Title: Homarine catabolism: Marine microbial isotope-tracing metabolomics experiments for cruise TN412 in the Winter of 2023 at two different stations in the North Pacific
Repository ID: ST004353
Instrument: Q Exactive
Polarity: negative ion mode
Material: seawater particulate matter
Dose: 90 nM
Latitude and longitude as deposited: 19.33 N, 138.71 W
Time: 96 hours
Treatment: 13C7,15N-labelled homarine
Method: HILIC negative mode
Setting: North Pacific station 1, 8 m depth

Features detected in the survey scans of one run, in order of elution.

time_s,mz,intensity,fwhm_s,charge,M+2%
1226,61.002,2.2e5,7,-,-
1226,123.055,4.2e4,27,-,-
1226,138.066,3.7e4,10,-,-
1227,109.941,4.5e4,28,-,-
1228,169.098,5.1e4,86,-,-
1228,190.918,2.5e4,8,-,-
1229,92.024,9.3e4,14,-,-
1229,82.040,5.5e4,35,-,-
1229,133.051,3.9e4,23,-,-
1229,156.939,3.1e4,11,-,-
1229,96.976,2.7e4,5,-,-
1230,61.027,4.9e4,10,-,-
1230,107.049,3.0e4,24,-,-
1230,226.885,2.4e4,18,-,-
1231,61.027,6.7e4,27,-,-
1231,134.960,2.9e4,10,-,-
1234,148.051,4.9e4,8,-,-
1234,118.926,2.4e4,11,-,-
1235,198.954,6.3e4,10,-,-
1236,220.936,4.2e4,8,-,-
1236,78.958,3.3e4,21,-,-
1236,134.981,2.4e4,8,-,-
1238,133.032,2.3e4,10,-,-
1239,141.966,2.7e4,9,-,-
1240,328.926,3.2e4,13,-,-
1241,123.983,2.9e4,15,-,-
1242,174.965,3.5e4,18,-,-
1242,337.907,2.9e4,6,-,-
1243,135.035,2.5e4,8,-,-
1243,115.003,2.4e4,18,-,-
1245,61.027,7.5e4,20,-,-
1245,235.122,2.5e4,9,-,-
1248,262.908,4.7e4,26,-,-
1248,120.056,4.3e4,8,-,-
1248,105.045,4.2e4,8,-,-
1248,122.035,2.9e4,8,-,-
1248,139.937,4.0e4,61,-,-
1250,172.976,5.7e4,16,-,-
1250,107.043,2.7e4,9,-,-
1251,136.939,2.4e4,11,-,-
1252,136.948,3.0e4,12,-,-
1253,61.004,7.5e4,38,-,-
1253,107.049,3.1e4,15,-,-
1253,80.916,2.6e4,26,-,-
1255,219.175,2.3e4,5,-,-
1256,200.911,1.9e4,6,-,-
1258,238.949,3.2e4,7,-,-
1258,116.959,2.9e4,5,-,-
1259,95.979,3.1e4,8,-,-
1260,214.080,1.9e5,74,-,-
1260,93.019,7.7e4,11,-,-
1260,228.070,4.0e4,15,-,-
1260,134.960,2.4e4,9,-,-
1261,210.059,1.6e5,13,-,-
1261,141.001,1.1e5,9,-,-
1261,112.998,1.0e5,4,-,-
1261,61.027,6.8e4,16,-,-
1261,212.017,5.8e4,35,-,-
1261,337.907,4.2e4,22,-,-
1261,87.019,4.1e4,8,-,-
1261,71.013,3.8e4,8,-,-
1261,94.029,3.6e4,10,-,-
1261,134.972,3.5e4,12,-,-
1262,214.080,1.6e5,9,-,-
1262,117.018,3.5e4,21,-,-
1262,78.958,2.7e4,10,-,-
1263,212.132,4.8e4,89,-,-
1263,212.877,4.5e4,19,-,-
1263,211.278,4.2e4,42,-,-
1263,199.170,3.6e4,28,-,-
1263,114.019,3.5e4,21,-,-
1263,226.882,3.1e4,16,-,-
1263,96.008,2.9e4,14,-,-
1264,148.112,5.0e4,21,-,-
1265,99.019,2.7e4,10,-,-
1266,61.036,7.6e4,30,-,-
1266,122.035,5.9e4,10,-,-
1266,188.954,4.5e4,13,-,-
1267,141.001,9.5e4,28,-,-
1267,157.011,3.8e4,34,-,-
1268,61.017,6.5e4,10,-,-
1269,61.017,1.8e5,8,-,-
1270,176.941,4.5e4,14,-,-
1270,71.013,3.4e4,13,-,-
1270,346.877,2.9e4,7,-,-
1271,82.040,3.8e4,20,-,-
1271,118.926,3.7e4,32,-,-
1272,184.938,1.3e5,140,-,-
1273,61.027,7.0e4,8,-,-
1273,80.916,3.9e4,5,-,-
1273,82.960,3.8e4,22,-,-
1273,192.976,2.9e4,9,-,-
1275,123.055,3.0e4,7,-,-
1276,93.008,4.9e4,7,-,-
1276,130.040,3.8e4,21,-,-
1276,212.877,3.5e4,41,-,-
1277,148.051,4.9e4,13,-,-
1277,91.039,3.4e4,8,-,-
1277,96.008,2.7e4,9,-,-
1277,123.939,2.3e4,6,-,-
1279,200.957,3.9e4,8,-,-
1279,262.908,3.9e4,16,-,-
1279,134.981,3.2e4,21,-,-
1279,74.990,2.7e4,10,-,-
1279,61.018,5.8e4,9,-,-
1279,139.937,4.9e4,51,-,-
1280,61.002,1.3e5,13,-,-
1280,87.019,3.8e4,12,-,-
1280,228.932,3.3e4,12,-,-
1280,215.010,3.2e4,20,-,-
1281,137.940,2.5e5,166,-,-
1281,80.011,2.4e4,6,-,-
1282,61.027,6.9e4,23,-,-
1282,254.919,5.2e4,13,-,-
1282,117.018,3.5e4,7,-,-
1283,99.019,2.3e4,5,-,-
1284,82.029,8.1e4,12,-,-
1284,100.039,2.9e4,8,-,-
1284,134.960,2.6e4,11,-,-
1285,122.035,7.0e4,14,-,-
1285,150.067,5.1e4,14,-,-
1285,110.035,4.8e4,14,-,-
1285,137.035,2.9e4,5,-,-
1285,99.044,2.6e4,7,-,-
1285,123.983,2.3e4,18,-,-
1287,142.962,3.2e4,13,-,-
1288,108.019,4.6e4,12,-,-
1288,237.124,4.2e4,28,-,-
1288,80.916,3.8e4,29,-,-
1288,114.019,2.7e4,6,-,-
1288,84.019,2.0e4,7,-,-
1288,133.032,2.0e4,6,-,-
1289,120.056,8.1e4,7,-,-
1289,148.051,6.9e4,11,-,-
1289,130.040,6.7e4,19,-,-
1289,123.055,5.3e4,12,-,-
1289,157.051,5.3e4,10,-,-
1289,121.040,5.0e4,5,-,-
1289,175.062,4.0e4,15,-,-
1289,162.067,3.9e4,8,-,-
1289,159.067,3.8e4,20,-,-
1289,157.012,3.8e4,34,-,-
1289,256.236,3.7e4,45,-,-
1289,212.950,3.0e4,8,-,-
1290,91.029,1.9e5,37,-,-
1290,124.051,4.2e4,13,-,-
1291,111.055,4.2e4,11,-,-
1291,103.998,2.5e4,15,-,-
1292,68.013,1.5e5,36,-,-
1292,61.027,6.3e4,4,-,-
1292,116.959,3.0e4,13,-,-
1293,97.040,3.5e4,5,-,-
1293,117.018,3.3e4,8,-,-
1293,80.011,2.9e4,9,-,-
1296,141.001,9.5e4,63,-,-
1296,109.941,7.7e4,50,-,-
1296,211.278,3.5e4,37,-,-
1296,71.013,3.0e4,6,-,-
1296,186.933,6.5e4,130,-,-
1296,220.936,2.9e4,13,-,-
1297,133.984,3.2e4,12,-,-
1297,256.891,2.3e4,8,-,-
1298,171.139,6.5e4,22,-,-
1298,61.004,5.1e4,24,-,-
1298,262.908,3.1e4,19,-,-
1298,96.008,3.0e4,15,-,-
1298,98.966,2.6e4,10,-,-
1299,133.051,3.1e4,14,-,-
1299,219.175,2.8e4,14,-,-
1300,61.027,7.3e4,29,-,-
1300,122.035,5.1e4,6,-,-
1300,93.008,4.9e4,19,-,-
1301,66.009,4.9e4,12,-,-
1302,114.019,2.9e4,5,-,-
1303,99.019,2.5e4,17,-,-
1304,118.926,2.7e4,5,-,-
1305,108.019,5.3e4,10,-,-
1305,71.013,3.1e4,10,-,-
1305,156.939,3.0e4,12,-,-
1305,111.019,2.9e4,17,-,-
1305,190.943,2.8e4,8,-,-
1306,61.010,3.4e4,8,-,-
1307,116.079,3.1e4,9,-,-
1307,113.035,2.5e4,8,-,-
1309,94.029,2.8e4,15,-,-
1309,143.071,2.7e4,16,-,-
1309,134.972,2.6e4,7,-,-
1310,238.949,4.2e4,62,-,-
1310,95.979,3.4e4,13,-,-
1310,226.881,2.8e4,26,-,-
1311,142.962,3.3e4,5,-,-
1311,165.040,2.8e4,20,-,-
1311,170.028,2.7e4,9,-,-
1311,123.901,2.3e4,6,-,-
1312,169.098,4.9e4,30,-,-
1313,144.975,2.1e4,15,-,-
1313,215.010,2.0e4,8,-,-
1314,117.018,2.6e4,7,-,-
1314,123.981,2.3e4,15,-,-
1315,182.955,2.7e4,27,-,-
1316,107.035,2.4e5,28,-,-
1316,132.056,1.6e5,9,-,-
1316,92.024,1.3e5,6,-,-
1316,148.051,1.0e5,11,-,-
1316,175.062,4.5e4,6,-,-
1316,97.040,3.2e4,31,-,-
1317,111.936,3.3e4,30,-,-
1317,219.175,2.9e4,12,-,-
1317,114.935,1.8e4,7,-,-
1318,256.237,3.3e4,9,-,-
1321,108.019,4.5e4,6,-,-
1321,176.941,3.7e4,49,-,-
1321,228.932,3.4e4,13,-,-
1321,107.049,2.5e4,14,-,-
1323,61.017,1.2e5,5,-,-
1323,262.908,3.4e4,18,-,-
1324,156.939,3.1e4,11,-,-
1324,164.983,2.9e4,10,-,-
1325,157.011,4.5e4,24,-,-
1325,136.948,2.8e4,31,-,-
1325,100.039,2.6e4,11,-,-
1326,159.067,4.5e4,9,-,-
1326,98.966,2.8e4,10,-,-
1326,215.010,2.3e4,9,-,-
1327,214.080,1.2e5,18,-,-
1327,238.892,3.0e4,40,-,-
1327,87.019,2.7e4,27,-,-
1328,61.036,8.1e4,19,-,-
1328,228.070,3.3e4,9,-,-
1328,165.040,2.2e4,10,-,-
1329,61.009,4.1e4,18,-,-
1330,154.959,9.2e4,237,-,-
1330,61.004,4.6e4,11,-,-
1330,256.891,3.2e4,27,-,-
1330,111.936,2.8e4,15,-,-
1330,131.035,5.3e4,9,-,-
1330,171.067,5.3e4,6,-,-
1330,123.055,4.6e4,22,-,-
1330,119.024,4.4e4,6,-,-
1330,121.040,3.8e4,14,-,-
1330,150.067,3.7e4,16,-,-
1330,111.019,3.5e4,26,-,-
1330,95.979,3.1e4,14,-,-
1330,226.881,2.2e4,9,-,-
1331,237.124,4.0e4,56,-,-
1332,254.919,4.1e4,48,-,-
1332,143.071,2.8e4,10,-,-
1332,134.972,2.7e4,14,-,-
1332,181.958,2.1e4,7,-,-
1333,116.959,3.0e4,14,-,-
1333,96.008,2.9e4,10,-,-
1333,138.940,2.3e4,9,-,-
1334,182.955,2.9e4,38,-,-
1334,123.980,2.4e4,10,-,-
1335,214.081,1.1e5,20,-,-
1335,65.997,4.5e4,9,-,-
1335,194.906,4.3e4,25,-,-
1336,142.962,2.3e4,8,-,-
1337,61.003,5.2e4,9,-,-
1337,71.013,4.2e4,23,-,-
1337,116.079,2.2e4,12,-,-
1338,157.051,3.9e4,13,-,-
1339,134.960,3.3e4,13,-,-
1339,108.019,3.0e4,12,-,-
1339,103.039,2.6e4,5,-,-
1339,125.035,2.4e4,14,-,-
1340,212.877,3.3e4,49,-,-
1340,143.071,3.2e4,10,-,-
1341,80.011,3.9e4,29,-,-
1341,219.175,3.2e4,19,-,-
1341,107.049,2.2e4,17,-,-
1342,61.027,7.1e4,28,-,-
1342,212.950,2.9e4,22,-,-
1343,100.985,1.3e5,45,-,-
1343,228.932,2.9e4,22,-,-
1343,78.958,2.8e4,14,-,-
1344,146.024,3.3e4,77,-,-
1346,262.908,3.2e4,23,-,-
1347,118.941,4.0e4,32,-,-
1347,283.630,3.4e4,16,-,-
1347,215.010,2.6e4,9,-,-
1347,136.948,2.1e4,9,-,-
1348,61.027,6.1e4,10,-,-
1349,87.019,3.1e4,16,-,-
1349,99.044,2.6e4,13,-,-
1349,103.998,2.5e4,12,-,-
1349,272.924,2.2e4,9,-,-
1349,82.960,2.8e4,13,-,-
1350,156.939,2.8e4,15,-,-
1351,117.928,8.8e4,59,-,-
1351,61.017,8.5e4,14,-,-
1351,121.040,3.3e4,9,-,-
1353,91.039,2.4e4,15,-,-
1354,137.035,2.5e4,16,-,-
1355,213.074,1.4e5,5,-,-
1355,132.983,1.1e5,110,-,-
1356,174.974,1.9e4,7,-,-
1357,61.001,1.7e5,5,-,-
1357,143.071,3.6e4,8,-,-
1357,136.948,2.1e4,9,-,-
1358,107.049,2.7e4,12,-,-
1358,116.959,1.9e4,9,-,-
1359,61.007,2.8e4,8,-,-
1359,150.959,1.9e4,23,-,-
1360,214.080,9.9e4,13,-,-
1360,61.027,5.6e4,6,-,-
1360,211.278,3.4e4,12,-,-
1360,140.046,2.2e4,9,-,-
1361,134.960,3.4e4,14,-,-
1361,283.630,3.3e4,13,-,-
1361,147.067,3.1e4,19,-,-
1362,238.892,3.0e4,25,-,-
1362,78.958,2.7e4,14,-,-
1363,199.170,4.0e4,84,-,-
1363,111.937,2.3e4,12,-,-
1364,148.112,3.9e4,32,-,-
1365,122.035,8.3e4,5,-,-
1365,189.078,2.3e4,8,-,-
1365,100.003,2.2e4,4,-,-
1366,61.002,8.5e4,8,-,-
1368,162.067,4.5e4,8,-,-
1368,111.055,4.0e4,13,-,-
1368,161.046,3.0e4,8,-,-
1368,116.079,2.9e4,12,-,-
1368,190.918,2.2e4,11,-,-
1371,192.963,3.1e4,8,-,-
1371,157.909,2.5e4,17,-,-
1372,101.023,8.0e4,119,-,-
1372,215.010,2.6e4,10,-,-
1373,112.039,2.6e4,8,-,-
1373,194.965,1.8e4,9,-,-
1374,156.908,8.6e4,29,-,-
1374,176.941,4.3e4,82,-,-
1375,95.979,3.3e4,38,-,-
1375,154.980,2.8e4,7,-,-
1375,99.044,2.3e4,5,-,-
1376,61.017,1.5e5,8,-,-
1376,172.970,8.7e4,58,-,-
1376,61.004,4.3e4,21,-,-
1376,82.960,2.7e4,8,-,-
1376,118.926,2.4e4,14,-,-
1377,214.081,1.0e5,10,-,-
1377,118.008,9.8e4,155,-,-
1377,95.024,8.2e4,7,-,-
1377,141.001,7.3e4,29,-,-
1377,160.909,4.3e4,15,-,-
1377,153.984,2.3e4,6,-,-
1378,149.962,2.6e4,8,-,-
1379,164.939,3.4e4,9,-,-
1379,142.962,3.1e4,28,-,-
1379,172.007,3.0e4,10,-,-
1379,91.039,2.8e4,23,-,-
1382,122.035,1.4e5,9,-,-
1382,190.943,3.8e4,32,-,-
1383,179.057,4.4e4,6,-,-
1384,174.974,4.5e4,20,-,-
1384,222.930,3.5e4,25,-,-
1384,136.948,2.4e4,19,-,-
1385,154.972,7.2e4,52,-,-
1385,100.003,3.7e4,7,-,-
1386,152.983,1.5e5,52,-,-
1387,238.949,7.6e4,56,-,-
1388,228.070,2.3e4,30,-,-
1389,75.993,1.2e5,53,-,-
1389,338.896,2.8e4,7,-,-
1389,160.964,2.7e4,14,-,-
1390,96.969,2.0e5,60,-,-
1390,100.985,1.7e5,46,-,-
1390,118.040,1.4e5,4,-,-
1390,172.976,1.0e5,49,-,-
1390,61.027,6.9e4,38,-,-
1390,133.984,6.4e4,24,-,-
1390,143.071,3.6e4,27,-,-
1390,172.062,3.2e4,11,-,-
1391,108.019,1.8e5,4,-,-
1391,111.019,1.2e5,10,-,-
1391,114.019,6.8e4,13,-,-
1391,211.278,3.7e4,34,-,-
1391,182.057,3.6e4,8,-,-
1391,142.962,3.5e4,17,-,-
1391,123.979,2.5e4,11,-,-
1391,123.039,2.2e4,6,-,-
1391,124.002,2.0e4,9,-,-
1392,168.961,8.8e4,84,-,-
1392,214.934,5.8e4,49,-,-
1392,190.974,5.5e4,24,-,-
1392,61.009,3.5e4,8,-,-
1392,252.956,3.0e4,8,-,-
1392,174.941,2.9e4,11,-,-
1392,181.958,2.7e4,6,-,-
1392,103.998,2.1e4,8,-,-
1393,304.921,3.2e4,20,-,-
1394,78.958,5.5e4,35,-,-
1394,253.903,3.0e4,12,-,-
1395,132.983,2.1e5,43,-,-
1395,148.961,1.8e5,53,1,-
1395,134.981,6.6e4,37,-,-
1395,203.929,3.2e4,9,-,-
1395,141.966,3.2e4,40,-,-
1396,76.990,1.2e5,67,-,-
